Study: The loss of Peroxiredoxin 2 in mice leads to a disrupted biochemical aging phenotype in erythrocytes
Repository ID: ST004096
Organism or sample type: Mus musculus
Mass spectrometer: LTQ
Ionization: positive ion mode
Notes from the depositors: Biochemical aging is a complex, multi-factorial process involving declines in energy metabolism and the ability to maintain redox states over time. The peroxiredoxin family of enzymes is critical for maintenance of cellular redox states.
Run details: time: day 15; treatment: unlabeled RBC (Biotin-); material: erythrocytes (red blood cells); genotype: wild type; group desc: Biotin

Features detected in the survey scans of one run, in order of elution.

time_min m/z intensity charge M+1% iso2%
6.00 836.5 5.4e4 1 59 -
6.00 798.4 4.5e4 - - -
6.00 891.2 2.9e4 - - -
6.00 770.6 2.1e4 - - -
6.00 442.4 2.0e4 - - -
6.00 460.2 1.9e4 - - -
6.01 873.5 4.7e4 - - -
6.01 635.6 4.3e4 - - -
6.01 822.7 3.7e4 - - -
6.01 706.9 2.4e4 - - -
6.01 717.4 5.6e4 - - -
6.01 621.9 5.1e4 - - -
6.01 459.3 3.2e4 - - -
6.01 494.4 3.0e4 - - -
6.01 603.9 2.4e4 - - -
6.01 846.7 1.6e4 - - -
6.01 469.3 1.4e4 - - -
6.01 729.6 1.4e4 - - -
6.02 796.5 5.7e4 1 32 -
6.02 834.2 5.5e4 - - -
6.02 830.2 4.8e4 - - -
6.02 778.6 4.6e4 1 49 -
6.02 860.3 4.2e4 - - -
6.02 849.4 3.5e4 - - -
6.02 529.3 3.1e4 - - -
6.02 479.4 2.5e4 - - -
6.02 611.5 2.4e4 - - -
6.02 427.7 2.0e4 - - -
6.02 840.4 1.9e4 - - -
6.02 318.2 1.7e4 - - -
6.02 859.3 1.6e4 - - -
6.03 497.0 3.5e4 - - -
6.03 757.3 3.4e4 - - -
6.03 510.0 2.8e4 - - -
6.03 875.6 1.5e4 - - -
6.03 907.8 1.1e4 - - -
6.03 456.1 6.0e4 - - -
6.03 652.5 4.1e4 1 29 -
6.03 528.3 3.9e4 - - -
6.03 365.5 3.7e4 - - -
